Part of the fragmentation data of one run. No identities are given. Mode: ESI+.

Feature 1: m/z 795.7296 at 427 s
630.316, 22; 628.355, 20; 451.267, 30; 357.183, 19; 356.152, 21; 345.199, 25; 325.182, 24; 299.167, 21; 286.172, 19; 280.076, 21; 272.179, 20; 237.133, 29; 230.108, 21; 213.083, 20; 212.136, 21; 207.113, 19; 200.143, 21; 199.070, 19; 185.131, 22; 173.127, 24; 169.097, 21; 141.097, 23; 137.076, 19; 136.074, 47; 130.064, 23; 129.101, 100; 120.082, 40; 110.071, 35

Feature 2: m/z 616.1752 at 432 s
616.175, 100; 614.178, 10; 610.165, 4; 558.164, 15; 557.163, 46; 556.170, 4; 555.164, 8; 507.000, 4; 498.142, 5; 493.884, 3; 488.494, 4; 444.116, 4; 435.800, 4; 434.517, 4; 397.926, 4; 382.247, 3; 371.069, 4; 327.904, 5; 320.872, 3; 289.937, 4; 283.008, 3; 241.765, 3; 215.127, 3; 210.082, 4; 187.145, 4; 177.110, 4; 124.083, 3; 102.072, 4

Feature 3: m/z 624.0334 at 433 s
624.031, 3; 622.029, 100; 558.016, 3; 540.006, 16; 477.988, 5; 475.992, 3; 455.983, 4; 415.968, 2; 413.976, 4; 393.972, 4; 373.966, 2

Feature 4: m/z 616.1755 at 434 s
616.174, 100; 614.180, 8; 605.298, 2; 601.140, 2; 598.158, 2; 560.056, 2; 559.901, 2; 559.172, 4; 558.161, 14; 557.161, 60; 556.174, 4; 555.162, 3; 546.890, 2; 540.010, 2; 519.475, 2; 499.154, 4; 498.150, 4; 470.103, 2; 446.215, 2; 445.959, 2; 432.445, 2; 369.438, 2; 353.969, 2; 340.118, 2; 319.196, 3; 295.135, 2; 137.060, 2; 133.084, 3

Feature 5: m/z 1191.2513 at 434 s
1156.098, 23; 859.930, 30; 818.424, 26; 581.229, 34; 571.278, 24; 486.219, 30; 470.228, 39; 453.193, 25; 388.184, 23; 375.198, 27; 359.164, 33; 357.143, 50; 341.144, 24; 302.096, 28; 287.092, 24; 259.093, 37; 246.105, 53; 245.091, 43; 244.092, 100; 235.105, 37; 233.098, 25; 232.111, 26; 229.086, 30; 205.101, 22; 191.101, 25; 186.084, 45; 120.084, 28; 101.067, 25

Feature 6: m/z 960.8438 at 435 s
916.418, 24; 821.392, 24; 813.082, 46; 812.760, 31; 812.447, 45; 763.426, 33; 661.350, 28; 656.369, 28; 543.352, 24; 500.234, 37; 456.184, 25; 386.187, 28; 357.141, 26; 343.213, 26; 250.115, 36; 215.141, 27; 201.103, 26; 187.070, 25; 186.094, 28; 183.148, 100; 173.090, 27; 170.056, 29; 167.080, 29; 159.093, 38; 139.087, 28; 129.101, 86; 120.080, 48; 101.072, 27

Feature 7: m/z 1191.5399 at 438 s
1129.544, 24; 602.261, 24; 563.226, 25; 519.168, 26; 470.218, 43; 422.165, 26; 387.154, 24; 384.168, 27; 364.141, 36; 358.143, 32; 357.167, 31; 357.140, 85; 356.154, 27; 302.145, 26; 293.116, 30; 250.121, 49; 245.128, 34; 244.092, 100; 242.144, 35; 229.079, 24; 216.095, 26; 201.121, 28; 191.103, 47; 187.142, 26; 159.077, 43; 136.077, 31; 133.060, 34; 120.080, 66

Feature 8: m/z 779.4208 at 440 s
533.306, 25; 516.310, 27; 501.259, 39; 469.262, 28; 436.220, 27; 428.234, 25; 330.179, 25; 286.124, 31; 280.130, 27; 274.121, 29; 270.176, 29; 270.146, 26; 254.153, 26; 243.108, 25; 213.090, 27; 209.098, 31; 187.141, 29; 183.147, 26; 173.053, 26; 159.087, 62; 141.068, 26; 139.086, 28; 136.075, 54; 132.080, 27; 130.105, 34; 129.100, 100; 120.081, 83; 110.072, 27

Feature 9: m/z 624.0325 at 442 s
624.031, 3; 622.029, 100; 558.014, 5; 541.009, 3; 540.005, 14; 478.986, 2; 477.989, 6; 475.992, 4; 455.986, 4; 415.972, 2; 393.970, 3; 331.954, 2

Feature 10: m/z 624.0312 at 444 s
624.028, 2; 622.029, 100; 558.017, 6; 541.007, 3; 540.004, 14; 477.991, 7; 475.996, 4; 455.986, 4; 413.974, 2; 393.971, 5

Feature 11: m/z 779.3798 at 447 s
758.421, 29; 629.368, 26; 604.803, 25; 586.314, 34; 572.302, 34; 545.315, 28; 504.873, 28; 499.262, 27; 495.788, 32; 434.252, 31; 339.144, 25; 298.174, 26; 284.125, 27; 271.143, 27; 243.132, 26; 230.122, 27; 227.104, 27; 226.153, 27; 215.141, 44; 213.090, 37; 199.077, 28; 169.094, 32; 159.089, 38; 136.074, 60; 129.102, 100; 120.079, 44; 110.073, 54; 101.074, 31

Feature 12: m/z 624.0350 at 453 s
624.032, 4; 622.029, 100; 558.013, 5; 541.008, 2; 540.004, 15; 477.988, 7; 475.991, 3; 455.986, 4; 413.976, 3; 393.970, 3

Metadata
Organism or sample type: Homo sapiens
Mass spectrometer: maXis
Method: aqueous extract, maXis
Material: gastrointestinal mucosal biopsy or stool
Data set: Human dataset
Tags: Human, Gastrointestinal tract
Accession: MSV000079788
